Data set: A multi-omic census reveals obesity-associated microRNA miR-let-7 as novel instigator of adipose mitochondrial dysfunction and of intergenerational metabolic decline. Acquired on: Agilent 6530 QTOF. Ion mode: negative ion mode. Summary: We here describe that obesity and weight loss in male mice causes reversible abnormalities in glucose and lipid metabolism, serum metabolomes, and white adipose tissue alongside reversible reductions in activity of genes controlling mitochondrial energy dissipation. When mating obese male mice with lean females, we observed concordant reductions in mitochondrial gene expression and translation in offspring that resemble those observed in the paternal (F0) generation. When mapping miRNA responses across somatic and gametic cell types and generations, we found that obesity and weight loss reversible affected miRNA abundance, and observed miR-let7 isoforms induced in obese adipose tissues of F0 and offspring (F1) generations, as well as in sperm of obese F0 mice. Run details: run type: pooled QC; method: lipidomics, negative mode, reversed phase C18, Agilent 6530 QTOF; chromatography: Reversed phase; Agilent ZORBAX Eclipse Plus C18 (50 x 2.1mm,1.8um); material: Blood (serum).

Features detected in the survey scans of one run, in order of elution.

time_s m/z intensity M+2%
503 745.002 1.1e3 -
503 560.994 1.1e3 -
503 430.158 1.1e3 -
504 234.980 1.2e3 -
504 681.655 1.2e3 -
504 181.066 1.1e3 -
505 740.675 3.3e3 -
505 794.650 1.4e3 -
505 716.633 1.3e3 -
505 678.638 1.3e3 -
505 240.980 1.5e3 -
505 297.086 1.4e3 -
505 225.012 1.3e3 -
505 678.643 1.3e3 -
506 423.141 1.2e3 -
506 680.651 2.4e3 -
506 225.025 1.3e3 -
506 684.979 1.3e3 -
507 710.023 1.3e3 -
507 478.989 1.3e3 -
508 240.099 1.2e3 -
508 239.001 1.4e3 -
508 299.153 1.1e3 -
509 766.689 1.3e3 -
509 288.014 1.3e3 -
509 482.156 1.1e3 -
509 687.002 1.2e3 -
510 684.974 1.3e3 -
510 219.007 1.4e3 -
510 337.232 1.4e3 -
510 98.942 1.2e3 -
511 155.009 2.1e3 -
511 441.006 1.5e3 -
511 217.123 2.7e3 -
511 159.081 1.5e3 -
512 155.003 2.8e3 -
512 684.982 1.4e3 -
512 666.642 1.1e3 -
513 219.011 1.4e3 -
513 311.170 1.1e3 -
513 226.983 1.1e3 -
514 367.004 1.4e3 -
514 101.004 2.4e3 -
514 203.030 1.7e3 -
514 195.085 1.2e3 -
515 221.002 1.9e3 -
515 337.232 1.1e3 -
515 202.034 1.3e3 -
516 335.036 1.8e3 -
516 121.036 1.7e3 -
516 499.038 1.2e3 -
517 146.972 1.5e3 -
517 383.174 1.2e3 -
518 1036.998 1.3e3 -
518 134.049 1.3e3 -
518 390.006 1.1e3 -
518 365.030 1.7e3 -
518 656.889 1.3e3 -
518 680.650 1.1e3 -
518 792.861 1.1e3 -
519 1040.808 1.3e3 -
520 98.945 1.4e3 -
520 744.989 1.2e3 -
521 217.124 2.6e3 -
521 311.172 1.2e3 -
521 686.619 2.2e3 37
521 203.030 1.8e3 -
521 529.646 1.2e3 -
522 692.656 2.2e3 -
522 780.708 1.9e3 -
522 301.012 1.4e3 -
522 202.039 1.4e3 -
522 233.030 1.3e3 -
522 499.176 1.2e3 -
522 730.647 1.5e3 -
522 227.204 1.2e3 -
522 389.028 1.1e3 -
523 754.693 3.1e3 -
523 694.668 2.6e3 -
523 808.664 1.9e3 -
523 288.016 1.4e3 -
523 444.990 1.4e3 -
523 757.668 1.1e3 -
524 307.029 1.3e3 -
524 489.282 1.3e3 -
524 698.624 1.2e3 -
524 101.022 1.4e3 -
524 430.156 1.1e3 -
525 755.693 1.6e3 -
525 277.186 1.9e3 -
525 367.000 1.4e3 -
525 958.969 1.2e3 -
525 478.991 1.2e3 -
526 485.010 1.6e3 -
526 546.018 1.8e3 -
526 423.141 1.4e3 -
526 202.034 1.3e3 -
526 269.246 1.2e3 -
526 602.978 1.2e3 -
526 146.972 1.2e3 -
526 202.988 1.2e3 -
527 401.137 1.3e3 -
527 181.072 1.6e3 -
527 642.997 1.2e3 -
528 223.144 2.4e3 -
528 833.010 1.1e3 -
528 567.012 1.4e3 -
528 724.996 1.2e3 -
529 441.002 1.7e3 -
529 523.003 1.3e3 -
529 383.016 1.1e3 -
529 155.007 2.4e3 -
529 337.229 1.9e3 -
529 192.960 1.2e3 -
530 499.037 1.2e3 -
530 365.032 1.5e3 -
531 138.023 1.5e3 -
531 511.352 1.5e3 -
531 792.863 1.5e3 -
531 233.033 1.5e3 -
531 288.016 1.4e3 -
532 520.910 1.6e3 -
532 240.982 1.3e3 -
532 560.991 1.3e3 -
532 403.119 1.3e3 -
532 241.218 1.1e3 -
532 101.003 1.9e3 -
532 520.971 1.3e3 -
533 219.006 1.5e3 -
534 197.966 1.5e3 -
534 470.034 2.2e3 -
534 181.071 1.4e3 -
534 240.980 1.4e3 -
534 783.017 1.1e3 -
535 219.009 1.7e3 -
535 221.002 1.6e3 -
535 212.102 1.1e3 -
535 301.012 1.1e3 -
535 238.999 1.4e3 -
535 423.135 1.3e3 -
535 367.008 1.2e3 -
536 440.998 1.4e3 -
536 217.125 2.6e3 -
537 341.114 2.2e3 -
537 375.181 1.4e3 -
537 774.674 1.2e3 -
537 852.690 1.2e3 -
537 409.317 1.1e3 -
538 159.080 1.6e3 -
538 744.992 1.2e3 -
538 364.979 1.1e3 -
539 276.995 3.1e3 -
539 359.000 2.3e3 -
539 708.677 1.5e3 -
539 376.104 2.3e3 -
540 155.003 2.3e3 -
540 768.707 1.5e3 -
540 337.236 1.3e3 -
540 151.001 1.2e3 -
541 454.120 1.5e3 -
541 505.500 1.3e3 -
541 684.981 1.2e3 -
541 1175.776 2.1e3 -
541 383.177 1.1e3 -
542 365.034 1.7e3 -
542 284.992 1.3e3 -
542 285.031 1.1e3 -
542 687.007 1.1e3 -
543 499.029 1.2e3 -
544 146.972 1.2e3 -
544 438.971 1.4e3 -
544 745.007 1.1e3 -
545 223.143 2.7e3 -
545 421.160 1.7e3 -
545 192.964 1.3e3 -
545 299.148 1.3e3 -
545 520.911 1.1e3 -
546 277.189 1.8e3 -
546 523.000 1.3e3 -
546 352.216 1.2e3 -
546 151.003 1.2e3 -
546 269.092 1.9e3 -
546 253.037 1.5e3 -
546 397.229 1.4e3 -
546 239.000 1.3e3 -
547 160.978 2.1e3 -
547 309.176 2.0e3 -
547 736.683 1.5e3 -
547 375.182 1.4e3 -
547 240.100 1.3e3 -
547 305.218 2.7e3 -
547 423.139 1.3e3 -
547 233.033 1.3e3 -
547 499.035 1.1e3 -
548 202.033 1.5e3 -
548 311.170 1.4e3 -
548 675.019 1.1e3 -
549 307.030 1.5e3 -
549 489.286 1.5e3 -
549 337.234 1.4e3 -
549 98.943 1.4e3 -
550 155.008 2.6e3 -
550 277.186 1.8e3 -
550 253.034 1.7e3 -
550 520.968 1.5e3 -
550 198.978 1.4e3 -
550 181.074 1.3e3 -
550 389.024 1.2e3 -
551 447.027 1.3e3 -
551 303.003 1.3e3 -
551 690.996 1.2e3 -
552 454.119 1.5e3 -
552 202.989 1.2e3 -
552 160.977 1.8e3 -
552 684.975 1.2e3 -
553 752.713 2.6e3 -
553 417.038 1.8e3 -
553 202.035 1.2e3 -
553 366.999 1.2e3 -
553 284.993 1.2e3 -
553 449.003 2.3e3 -
553 309.175 2.2e3 -
553 146.977 1.1e3 -
554 159.076 1.7e3 -
554 720.687 1.1e3 -
554 155.009 2.2e3 -
554 160.979 1.9e3 -
554 520.910 1.1e3 -
555 283.032 2.5e3 -
555 447.033 2.0e3 -
555 499.037 1.4e3 -
555 301.011 1.3e3 -
555 356.969 1.3e3 -
555 226.001 1.2e3 -
555 383.173 1.1e3 -
555 782.723 2.8e3 -
555 836.697 1.3e3 -
555 723.706 1.2e3 -
556 203.029 1.7e3 -
556 325.184 1.1e3 -
556 808.739 1.6e3 -
556 758.678 1.4e3 -
556 389.030 1.2e3 -
556 390.006 1.2e3 -
556 198.982 1.1e3 -
557 722.702 2.1e3 -
557 195.088 1.3e3 -
557 387.210 1.4e3 -
558 687.006 1.2e3 -
558 364.981 1.2e3 -
558 221.002 1.9e3 -
558 454.121 1.6e3 -
558 233.034 1.5e3 -
558 155.032 1.4e3 -
558 307.028 1.2e3 -
559 269.247 1.1e3 -
559 487.313 1.1e3 -
559 253.034 1.8e3 -
559 421.159 1.7e3 -
559 375.178 1.3e3 -
560 340.127 1.6e3 -
560 401.139 1.2e3 -
560 983.005 1.6e3 -
560 282.978 1.2e3 -
561 309.178 2.2e3 -
561 202.032 1.5e3 -
561 340.131 1.1e3 -
562 311.172 1.2e3 -
562 239.002 1.2e3 -
562 155.007 2.5e3 -
563 101.006 2.3e3 -
563 159.081 1.7e3 -
563 523.007 1.6e3 -
563 423.129 1.5e3 -
563 240.982 1.4e3 -
563 195.087 1.1e3 -
563 203.029 1.5e3 -
564 155.004 2.7e3 -
564 366.999 1.5e3 -
564 101.021 1.5e3 -
564 471.031 1.1e3 -
564 288.016 1.7e3 -
564 151.002 1.4e3 -
565 309.175 1.7e3 -
565 299.147 1.4e3 -
566 233.032 1.4e3 -
566 375.183 1.2e3 -
566 142.120 1.2e3 -
566 274.967 1.1e3 -
566 389.029 1.4e3 -
566 234.980 1.2e3 -
567 159.080 1.8e3 -
567 181.072 1.1e3 -
567 487.306 1.3e3 -
568 766.728 2.9e3 -
568 98.943 1.3e3 -
568 423.139 1.3e3 -
568 511.018 1.2e3 -
568 160.061 1.2e3 -
568 403.123 1.2e3 -
568 319.232 1.1e3 -
568 695.007 2.1e3 -
568 174.005 2.1e3 -
568 195.086 1.3e3 -
568 374.996 3.2e3 -
568 430.159 1.4e3 -
568 203.027 1.3e3 -
569 217.125 2.5e3 -
569 146.972 1.4e3 -
569 198.977 1.4e3 -
570 447.031 1.9e3 -
570 225.017 1.6e3 -
571 297.087 1.4e3 -
571 736.716 1.3e3 -
571 192.962 1.2e3 -
571 284.992 1.2e3 -
571 253.034 2.1e3 -
572 202.036 1.7e3 -
572 221.003 1.7e3 -
572 155.030 1.6e3 -
572 396.987 1.3e3 -
572 113.074 2.9e3 -
572 155.003 2.4e3 -
572 796.739 1.6e3 -
572 195.089 1.2e3 -
573 225.023 1.6e3 -
573 240.099 1.5e3 -
573 520.956 1.3e3 -
573 826.994 1.1e3 -
573 745.004 1.3e3 -
574 499.172 1.3e3 -
574 142.120 1.1e3 -
575 321.004 2.7e3 -
575 195.084 1.3e3 -
575 423.131 1.3e3 -
575 169.067 1.1e3 -
575 240.102 1.4e3 -
576 155.007 2.7e3 -
576 337.231 1.3e3 -
577 299.147 1.4e3 -
577 240.983 1.4e3 -
577 731.012 1.2e3 -
577 471.029 1.2e3 -
579 283.034 2.8e3 -
579 716.041 1.5e3 -
579 375.181 1.3e3 -
579 240.097 1.2e3 -
579 101.005 2.1e3 -
579 581.028 1.1e3 -
579 381.232 1.1e3 -
579 529.021 1.1e3 -
580 520.966 1.4e3 -
580 444.986 2.6e3 -
580 309.177 2.0e3 -
580 282.977 1.3e3 -
580 482.157 1.3e3 -
580 403.122 1.3e3 -
580 352.215 1.2e3 -
580 390.005 1.2e3 -
580 274.967 1.1e3 -
581 376.103 2.0e3 -
581 364.980 1.4e3 -
581 301.008 1.2e3 -
583 531.004 2.0e3 -
583 226.003 1.1e3 -
584 155.005 3.0e3 -
584 159.080 1.8e3 -
584 198.979 1.4e3 -
584 303.004 1.1e3 -
584 447.030 1.9e3 -
584 225.022 1.9e3 -
584 269.245 1.1e3 -
585 217.126 2.7e3 -
585 389.031 1.3e3 -
585 202.988 1.1e3 -
585 101.004 2.2e3 -
585 766.728 2.2e3 -
585 421.158 1.8e3 -
585 531.473 1.4e3 -
585 687.007 1.4e3 -
585 499.038 1.4e3 -
585 138.021 1.2e3 -
586 810.754 2.4e3 -
586 365.033 2.0e3 -
586 750.733 2.0e3 -
586 240.098 1.3e3 -
586 171.097 1.1e3 -
586 511.023 1.1e3 -
587 401.139 1.3e3 -
587 155.003 2.4e3 -
587 396.990 1.1e3 -
588 523.005 1.6e3 -
588 811.757 1.2e3 -
588 340.127 1.4e3 -
588 915.010 1.1e3 -
589 352.218 1.2e3 -
589 160.064 1.2e3 -
589 325.186 1.2e3 -
590 301.012 1.3e3 -
590 422.999 1.1e3 -
